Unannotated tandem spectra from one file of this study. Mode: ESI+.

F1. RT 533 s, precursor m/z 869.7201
above 50% of base peak: 869.7200.

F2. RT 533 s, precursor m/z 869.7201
below 15%: 93.0699,95.0854,97.1013,121.1014,615.4943. above 50% of base peak: 869.7192.

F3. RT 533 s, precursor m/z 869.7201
below 15%: 93.0699,95.0854,615.4967. above 50% of base peak: 869.7194.

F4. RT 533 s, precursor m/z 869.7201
below 15%: 95.0855,96.6365,615.4965. above 50% of base peak: 869.7191.

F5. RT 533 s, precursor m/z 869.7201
below 15%: 96.6365. above 50% of base peak: 869.7188.

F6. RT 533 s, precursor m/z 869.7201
below 15%: 96.6365. above 50% of base peak: 869.7191.

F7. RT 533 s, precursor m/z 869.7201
above 50% of base peak: 869.7183.

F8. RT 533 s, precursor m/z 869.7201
above 50% of base peak: 869.7179.

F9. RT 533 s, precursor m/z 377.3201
above 50% of base peak: 69.0699,377.3180.

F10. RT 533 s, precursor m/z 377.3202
above 50% of base peak: 69.0699,377.3205.

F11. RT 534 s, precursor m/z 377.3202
above 50% of base peak: 69.0699.

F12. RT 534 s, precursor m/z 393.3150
above 50% of base peak: 393.3151.

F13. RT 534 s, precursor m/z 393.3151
15-50%: 173.0961. above 50% of base peak: 393.3151.

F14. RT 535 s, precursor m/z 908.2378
below 15%: 149.0453,297.0830,356.0707. 15-50%: 223.0637,225.0429,281.0509,285.0099,299.0618,359.0287,429.0887,445.1198. above 50% of base peak: 355.0700,371.1013,908.2384.

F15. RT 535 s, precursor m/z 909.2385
above 50% of base peak: 908.2380,909.2386.

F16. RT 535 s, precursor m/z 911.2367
above 50% of base peak: 910.7913,911.2369.

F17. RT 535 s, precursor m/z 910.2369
above 50% of base peak: 908.2380,910.2371.

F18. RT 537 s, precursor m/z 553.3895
above 50% of base peak: 553.3895.

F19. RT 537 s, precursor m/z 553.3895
above 50% of base peak: 313.1808,553.3894.

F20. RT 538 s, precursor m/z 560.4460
above 50% of base peak: 560.4460.

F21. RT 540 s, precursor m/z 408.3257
above 50% of base peak: 408.3259.

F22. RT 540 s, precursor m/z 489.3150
above 50% of base peak: 489.3150.

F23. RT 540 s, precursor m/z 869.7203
above 50% of base peak: 869.7203.

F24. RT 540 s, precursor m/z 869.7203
below 15%: 96.6365. above 50% of base peak: 869.7189.

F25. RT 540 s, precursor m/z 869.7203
above 50% of base peak: 869.7180.

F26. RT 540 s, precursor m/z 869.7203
above 50% of base peak: 869.7172.

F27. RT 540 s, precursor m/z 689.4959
below 15%: 109.1011,195.0994,405.2249,517.3860. above 50% of base peak: 689.4962.

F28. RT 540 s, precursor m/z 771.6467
above 50% of base peak: 771.6467.

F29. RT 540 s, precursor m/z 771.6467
below 15%: 81.0699,95.0853,515.4065,517.4218. above 50% of base peak: 771.6470.

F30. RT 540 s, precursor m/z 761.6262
above 50% of base peak: 761.6262.

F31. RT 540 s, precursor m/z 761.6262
below 15%: 84.6259. above 50% of base peak: 761.6263.

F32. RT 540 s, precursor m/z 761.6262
below 15%: 84.6260,184.0734. above 50% of base peak: 761.6265.

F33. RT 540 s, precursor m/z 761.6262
above 50% of base peak: 761.6290.

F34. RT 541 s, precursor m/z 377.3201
above 50% of base peak: 377.3201.

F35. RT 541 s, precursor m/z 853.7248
above 50% of base peak: 853.7242.

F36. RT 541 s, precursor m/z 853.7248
above 50% of base peak: 853.7242.

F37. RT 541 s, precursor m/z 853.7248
above 50% of base peak: 853.7240.

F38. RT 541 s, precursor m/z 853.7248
above 50% of base peak: 853.7241.

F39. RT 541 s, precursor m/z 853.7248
above 50% of base peak: 853.7232.

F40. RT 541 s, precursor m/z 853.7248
above 50% of base peak: 853.7238.

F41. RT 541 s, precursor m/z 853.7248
above 50% of base peak: 853.7246.

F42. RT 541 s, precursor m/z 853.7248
above 50% of base peak: 853.7242.

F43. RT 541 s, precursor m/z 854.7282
above 50% of base peak: 853.7247,854.7281.

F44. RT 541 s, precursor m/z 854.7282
above 50% of base peak: 854.7274.

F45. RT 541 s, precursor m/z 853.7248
above 50% of base peak: 853.7249.

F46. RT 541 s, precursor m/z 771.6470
below 15%: 85.7393,95.0855,515.4056. above 50% of base peak: 771.6464.

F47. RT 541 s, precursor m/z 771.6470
below 15%: 85.7394. above 50% of base peak: 771.6443.

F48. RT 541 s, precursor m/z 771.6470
below 15%: 85.7394. above 50% of base peak: 771.6464.

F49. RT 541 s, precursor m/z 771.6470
below 15%: 85.7394. above 50% of base peak: 771.6458.

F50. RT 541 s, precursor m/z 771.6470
above 50% of base peak: 771.6462.

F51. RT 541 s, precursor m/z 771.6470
above 50% of base peak: 771.6477.

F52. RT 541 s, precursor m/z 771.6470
above 50% of base peak: 771.6490.

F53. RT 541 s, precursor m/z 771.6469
below 15%: 81.0699,95.0856,109.1014,515.4057,517.4258. above 50% of base peak: 771.6467.

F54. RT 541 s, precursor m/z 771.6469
below 15%: 85.7394. above 50% of base peak: 771.6461.

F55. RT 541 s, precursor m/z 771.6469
above 50% of base peak: 771.6471.

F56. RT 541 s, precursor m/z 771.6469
above 50% of base peak: 771.6473.

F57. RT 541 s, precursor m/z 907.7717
above 50% of base peak: 907.7717.

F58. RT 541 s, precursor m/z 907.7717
below 15%: 100.8647. above 50% of base peak: 907.7722.

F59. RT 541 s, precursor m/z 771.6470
below 15%: 81.0700,95.0855,515.4058,517.4212. above 50% of base peak: 771.6463.

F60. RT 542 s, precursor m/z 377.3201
above 50% of base peak: 157.1012,377.3163.

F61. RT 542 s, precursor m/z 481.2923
below 15%: 53.4772. 15-50%: 355.2243. above 50% of base peak: 481.2921.

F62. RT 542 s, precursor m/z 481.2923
15-50%: 355.2242. above 50% of base peak: 481.2921.

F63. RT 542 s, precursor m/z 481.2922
below 15%: 53.4772. 15-50%: 355.2244. above 50% of base peak: 481.2923.

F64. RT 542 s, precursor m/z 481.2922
below 15%: 53.4772. 15-50%: 355.2244. above 50% of base peak: 481.2922.

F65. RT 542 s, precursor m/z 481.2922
15-50%: 355.2247. above 50% of base peak: 481.2920.

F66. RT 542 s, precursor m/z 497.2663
above 50% of base peak: 497.2681.

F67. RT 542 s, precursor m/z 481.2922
below 15%: 378.3235,380.3391. 15-50%: 377.3201,379.3360. above 50% of base peak: 481.2922.

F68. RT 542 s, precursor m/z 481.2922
below 15%: 53.4771. 15-50%: 355.2244. above 50% of base peak: 481.2921.

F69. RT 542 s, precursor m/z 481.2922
15-50%: 355.2243. above 50% of base peak: 481.2920.

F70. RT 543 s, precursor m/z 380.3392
15-50%: 380.3391. above 50% of base peak: 379.3360.

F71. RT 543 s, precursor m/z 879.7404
below 15%: 97.7500,597.4836. above 50% of base peak: 879.7411.

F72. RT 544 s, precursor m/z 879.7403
above 50% of base peak: 879.7404.

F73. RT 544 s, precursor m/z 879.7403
below 15%: 97.7500. above 50% of base peak: 879.7399.

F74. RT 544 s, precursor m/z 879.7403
above 50% of base peak: 879.7401.

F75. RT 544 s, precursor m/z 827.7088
below 15%: 91.9686,95.0855. above 50% of base peak: 827.7097.

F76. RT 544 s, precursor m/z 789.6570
above 50% of base peak: 789.6578.

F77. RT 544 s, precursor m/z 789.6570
below 15%: 87.7405,184.0734. above 50% of base peak: 789.6540.

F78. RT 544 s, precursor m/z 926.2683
above 50% of base peak: 924.2691,926.2682.

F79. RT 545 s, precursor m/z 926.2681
below 15%: 926.2700. above 50% of base peak: 925.7761.

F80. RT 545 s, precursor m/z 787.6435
above 50% of base peak: 787.6437.

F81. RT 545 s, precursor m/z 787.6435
below 15%: 87.5164,184.0734. above 50% of base peak: 787.6389.

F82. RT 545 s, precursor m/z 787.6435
below 15%: 87.5163,184.0734. above 50% of base peak: 787.6369.

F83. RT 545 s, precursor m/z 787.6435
below 15%: 184.0734. above 50% of base peak: 787.6371.

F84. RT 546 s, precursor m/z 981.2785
below 15%: 221.0845,225.0429,239.0951,300.0623,356.0705,359.0284,503.1075,504.1076. 15-50%: 149.0449,299.0618,355.0697,429.0886,430.0890. above 50% of base peak: 981.2787.

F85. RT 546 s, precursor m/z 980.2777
below 15%: 225.0430,285.0098,341.0177,415.0366. 15-50%: 149.0450,221.0845,239.0950,281.0511,299.0617,355.0699,359.0284,429.0885,503.1073. above 50% of base peak: 980.2775.

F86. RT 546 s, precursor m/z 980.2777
below 15%: 225.0430,285.0098,415.0371. 15-50%: 149.0449,221.0845,239.0951,281.0512,299.0619,355.0700,359.0286,429.0887,503.1073. above 50% of base peak: 980.2780.

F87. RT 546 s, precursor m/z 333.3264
above 50% of base peak: 333.3264.

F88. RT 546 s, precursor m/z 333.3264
below 15%: 137.1074. above 50% of base peak: 333.3267.

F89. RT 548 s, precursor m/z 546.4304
15-50%: 546.4302. above 50% of base peak: 150.0550.

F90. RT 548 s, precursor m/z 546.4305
15-50%: 546.4304. above 50% of base peak: 150.0550.

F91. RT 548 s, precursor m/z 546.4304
above 50% of base peak: 546.4305.
